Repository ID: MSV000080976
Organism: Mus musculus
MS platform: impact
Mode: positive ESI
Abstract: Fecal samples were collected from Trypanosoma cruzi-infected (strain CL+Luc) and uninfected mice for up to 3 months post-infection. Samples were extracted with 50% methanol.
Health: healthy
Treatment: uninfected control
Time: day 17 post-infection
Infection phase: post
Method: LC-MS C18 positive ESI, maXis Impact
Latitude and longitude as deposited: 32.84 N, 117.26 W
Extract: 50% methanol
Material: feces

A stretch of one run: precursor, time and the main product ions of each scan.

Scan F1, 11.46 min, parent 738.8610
strong (>30%): 735.8414 735.5045 736.1760 736.5066 721.1639 720.8343
medium (5-30%): 460.3047 621.4207 447.2979 467.3118 117.0982 505.3368 721.5002 438.2942

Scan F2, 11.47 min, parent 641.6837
strong (>30%): 641.6841
medium (5-30%): 496.3326 467.3125 438.2923
weak (<5%): 447.2983 409.2728 639.3931 418.2596 133.0917 525.3566 117.0969 431.2842 489.3241 380.2574

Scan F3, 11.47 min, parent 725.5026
strong (>30%): 725.5025 706.1572 706.4911 706.8243 721.8332 722.1676
medium (5-30%): 707.1597 722.4972 721.5021 409.2721 438.2932 496.3333 467.3151 722.2403

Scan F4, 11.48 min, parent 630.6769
strong (>30%): 630.6755
medium (5-30%): 460.3018 226.9563 467.3097
weak (<5%): 158.9694 489.3293 467.8107 453.2979 438.2911 511.3402 525.3527 629.0972 628.7609 496.3252

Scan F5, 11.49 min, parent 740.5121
strong (>30%): 740.5118
medium (5-30%): 721.1624 720.8285 438.2910 460.3062 402.2618 117.0978 467.3114 447.2982 737.5057 489.3264
weak (<5%): 721.4980 431.2835 389.2542

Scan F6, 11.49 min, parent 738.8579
strong (>30%): 735.8389 735.5070 736.1715 736.5059 721.1615 117.0976 460.3041 409.2715 438.2886 431.2827 467.3122 720.8328 447.2957 679.4614

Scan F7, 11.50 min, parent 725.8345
strong (>30%): 725.8359 706.4889 706.1539 706.8222
medium (5-30%): 707.1592 467.3127 438.2916 722.1674 409.2708 447.2952 679.4618 505.3371 496.3345 380.2522

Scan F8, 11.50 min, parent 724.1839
strong (>30%): 721.1641 720.8288 721.4986 721.8337
medium (5-30%): 706.1541 706.4881 722.1665 706.8228 722.4930
weak (<5%): 467.3116 409.2713 438.2908 563.3785 447.2953

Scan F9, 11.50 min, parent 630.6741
strong (>30%): 630.6768
medium (5-30%): 226.9567
weak (<5%): 525.3563 409.2689 460.3054 467.3155 438.2884 483.3076 117.0966 461.2935 541.3480 431.2821 525.8610 554.3766

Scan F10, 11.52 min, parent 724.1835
strong (>30%): 721.1634 720.8282 721.4969 721.8318
medium (5-30%): 706.4878 706.1533 722.1668 706.8223 467.3108 679.4609 505.3368 438.2914 496.3328 409.2708

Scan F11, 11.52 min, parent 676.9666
strong (>30%): 674.9506 674.4462 674.7006 675.4536 438.2910 233.1780 675.1974 447.2884 175.1386 177.1189 505.3334 496.8362 467.3095 117.0968

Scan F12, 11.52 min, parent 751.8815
strong (>30%): 725.8343 438.2914 726.1699 409.2691 482.3169 447.2951 467.3118 453.2971 424.2757 175.1383 709.4715 540.3604 117.0972 737.5035
